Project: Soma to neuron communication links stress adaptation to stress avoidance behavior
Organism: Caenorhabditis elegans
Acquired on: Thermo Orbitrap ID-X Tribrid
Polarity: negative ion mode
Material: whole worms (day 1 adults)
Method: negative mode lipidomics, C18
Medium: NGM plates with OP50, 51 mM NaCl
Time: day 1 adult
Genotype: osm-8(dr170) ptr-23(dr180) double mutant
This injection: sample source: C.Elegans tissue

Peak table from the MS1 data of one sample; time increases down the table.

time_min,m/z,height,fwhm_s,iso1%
8.06,478.2373,4.6e4,59,-
8.06,376.2053,4.3e4,30,-
8.06,587.3071,4.2e4,14,-
8.09,255.1600,9.6e4,563,-
8.09,810.5281,9.4e4,9,-
8.09,448.2267,7.1e4,65,-
8.09,483.3689,5.3e4,12,-
8.09,477.3066,5.3e4,30,-
8.09,399.3112,5.2e4,26,-
8.09,527.2494,5.1e4,14,-
8.09,469.2440,4.5e4,55,-
8.09,571.2756,4.3e4,14,-
8.09,339.3265,4.2e4,20,-
8.11,906.5465,2.4e5,8,49
8.11,256.1997,8.8e4,548,-
8.11,369.2279,6.5e4,527,-
8.11,274.1012,6.2e4,56,-
8.11,388.2054,5.7e4,214,-
8.11,573.2914,5.1e4,117,-
8.11,469.3531,5.0e4,44,-
8.11,474.2423,4.8e4,52,-
8.11,551.3072,4.8e4,15,-
8.11,420.2317,4.8e4,20,-
8.11,288.2924,4.5e4,11,-
8.11,557.3328,4.4e4,15,-
8.11,471.3325,4.2e4,12,-
8.14,439.3789,2.1e5,9,28
8.14,1026.5658,4.5e4,9,-
8.16,784.4915,2.6e5,9,48
8.16,393.2982,1.9e5,8,-
8.16,734.4756,1.6e5,9,53
8.16,577.2864,5.4e4,166,-
8.19,763.5597,8.9e4,6,-
8.19,894.5471,8.2e4,6,-
8.19,684.4600,5.9e4,9,-
8.19,433.1712,4.4e4,9,-
8.21,509.2601,5.3e4,40,-
8.21,367.1759,4.2e4,44,-
8.24,777.4704,2.7e5,8,47
8.24,479.2494,5.7e4,37,-
8.24,780.5172,5.6e4,11,-
8.24,337.2362,4.7e4,23,-
8.26,895.5324,4.9e4,8,-
8.29,439.4153,1.9e5,9,36
8.29,920.5623,1.7e5,12,50
8.29,766.5022,6.2e4,8,-
8.29,761.4952,5.0e4,6,-
8.31,821.5889,3.3e5,8,49
8.31,722.4761,1.1e5,9,-
8.31,710.4763,4.8e4,11,-
8.31,302.1690,4.2e4,18,-
8.34,778.5017,1.7e5,8,48
8.34,759.5983,1.3e5,8,-
8.34,389.1449,4.3e4,20,-
8.36,788.5226,1.8e5,9,56
8.36,659.5252,6.8e4,6,-
8.36,759.4976,5.5e4,8,-
8.36,437.2025,4.3e4,18,-
8.39,695.4649,5.1e4,8,-
8.39,297.0973,4.6e4,18,-
8.42,707.4652,1.1e5,9,-
8.42,267.1601,5.1e4,103,-
8.42,1052.5804,4.5e4,6,-
8.44,970.5772,2.9e5,17,69
8.44,577.2326,2.5e5,9,33
8.44,637.2538,1.7e5,9,47
8.44,876.5750,1.3e5,9,58
8.44,750.5070,1.1e5,9,46
8.44,485.3115,5.0e4,8,-
8.44,545.3328,4.5e4,11,-
8.44,409.2956,4.4e4,26,-
8.47,684.4600,1.7e5,11,56
8.47,891.5495,8.0e4,15,62
8.47,497.3844,5.1e4,33,-
8.47,513.3065,5.0e4,17,-
8.47,416.2003,4.4e4,53,-
8.47,281.1030,4.4e4,8,-
8.49,762.5281,3.5e5,12,47
8.49,874.5591,9.9e4,14,-
8.49,529.3016,6.1e4,192,-
8.49,559.3486,6.0e4,318,-
8.49,383.3163,5.2e4,43,-
8.49,389.2540,4.5e4,27,-
8.49,289.9925,4.4e4,53,-
8.49,302.1325,4.4e4,17,-
8.49,577.3227,4.3e4,35,-
8.52,758.5332,1.8e5,11,49
8.52,313.0783,1.6e5,12,-
8.52,325.2383,1.1e5,441,-
8.52,841.5686,7.3e4,33,-
8.52,337.3110,5.6e4,8,-
8.52,446.2474,5.5e4,84,-
8.52,357.2643,5.0e4,94,-
8.52,485.3480,4.2e4,14,-
8.52,565.2862,4.2e4,17,-
8.54,297.0470,6.2e4,9,-
8.54,367.1758,4.5e4,20,-
8.54,404.2368,4.3e4,11,-
8.54,404.2004,4.2e4,27,-
8.57,883.5310,1.2e5,9,-
8.57,469.3894,1.2e5,12,-
8.57,884.5357,1.1e5,8,-
8.57,396.2176,1.0e5,8,-
8.57,254.2205,5.0e4,35,-
8.59,648.4451,1.8e5,8,-
8.59,770.4968,7.6e4,8,-
8.59,758.4974,5.8e4,6,-
8.59,409.3319,4.6e4,15,-
8.59,288.1169,4.5e4,46,-
8.62,672.4597,1.5e5,9,35
8.62,882.5462,7.2e4,27,-
8.62,270.2518,4.6e4,18,-
8.62,301.0927,4.3e4,26,-
8.64,796.5122,1.7e5,11,-
8.64,839.4400,1.6e5,12,45
8.64,778.5018,1.1e5,11,-
8.64,302.1690,6.4e4,50,-
8.64,389.2904,5.2e4,14,-
8.67,671.4650,7.2e4,6,-
8.67,716.4860,6.8e4,11,-
8.67,575.2705,5.2e4,87,-
8.67,549.2550,4.6e4,11,-
8.69,721.4804,8.2e4,8,-
8.69,381.3007,4.6e4,33,-
8.69,337.2360,4.6e4,11,-
8.69,453.3946,4.2e4,23,-
8.72,710.4752,3.0e5,9,39
8.72,491.2130,5.1e4,40,-
8.74,469.3532,4.8e4,44,-
8.74,437.2388,4.7e4,126,-
8.74,258.1426,4.3e4,52,-
8.77,425.2175,4.4e4,6,-
8.80,577.2327,3.0e5,12,42
8.80,946.5773,1.4e5,9,53
8.80,859.5329,1.3e5,6,-
8.80,759.4963,5.0e4,9,-
8.80,719.4863,4.8e4,9,-
8.80,273.9785,4.6e4,29,-
8.80,603.3020,4.6e4,55,-
8.80,525.3794,4.5e4,29,-
8.82,637.2537,2.7e5,9,36
8.82,479.3739,1.1e5,23,-
8.82,645.2953,6.3e4,11,-
8.82,561.3278,6.2e4,125,-
8.82,589.2864,4.9e4,46,-
8.82,513.2702,4.8e4,90,-
8.82,409.2956,4.7e4,14,-
8.85,932.5621,3.0e5,15,54
8.85,814.5381,6.8e4,6,-
8.85,270.2154,5.4e4,106,-
8.85,634.4450,5.0e4,6,-
8.85,589.3592,4.3e4,21,-
8.87,836.5435,1.2e5,12,71
8.87,367.3577,8.8e4,56,-
8.87,850.5049,6.4e4,9,-
8.87,412.3873,5.8e4,8,-
8.87,478.2372,5.4e4,37,-
8.87,393.2126,5.2e4,100,-
8.87,503.2129,4.6e4,38,-
8.90,469.3895,3.2e5,11,34
8.90,822.5282,9.6e4,11,-
8.90,577.3228,5.9e4,32,-
8.90,853.5337,5.7e4,18,-
8.90,281.1030,4.2e4,35,-
8.92,760.5490,2.1e5,11,57
8.92,402.2211,4.9e4,9,-
8.92,563.3071,4.5e4,58,-
8.95,573.2913,4.5e4,12,-
8.97,722.4756,2.4e5,9,47
8.97,750.5280,2.1e5,9,62
8.97,491.2131,4.6e4,30,-
8.97,792.5179,4.4e4,6,-
9.00,870.5462,1.0e5,8,-
9.00,254.2205,4.8e4,17,-
9.02,671.4651,6.8e4,8,-
9.02,779.4856,5.7e4,6,-
9.05,746.4971,1.9e5,12,43
9.05,784.5124,1.3e5,11,45
9.05,709.4807,1.0e5,8,-
9.05,834.5284,4.8e4,12,-
9.07,660.4605,3.7e5,9,34
9.07,758.5330,6.2e4,6,-
9.07,321.1917,4.9e4,113,-
9.07,587.3071,4.3e4,61,-
9.10,314.0098,6.3e4,70,-
9.10,867.5833,5.2e4,6,-
9.12,908.5621,1.6e5,11,49
9.12,721.4808,1.5e5,9,-
9.12,439.3789,4.8e4,33,-
9.15,408.3480,1.3e5,9,-
9.15,563.2706,5.0e4,186,-
9.15,829.5349,4.5e4,8,-
9.15,389.2541,4.3e4,47,-
9.15,744.5540,4.3e4,18,-
9.18,896.5620,1.6e5,11,50
9.18,443.3011,5.9e4,318,-
9.20,389.1450,4.6e4,15,-
9.20,339.2173,4.4e4,11,-
9.23,965.5358,1.7e5,8,-
9.23,776.5223,1.6e5,9,46
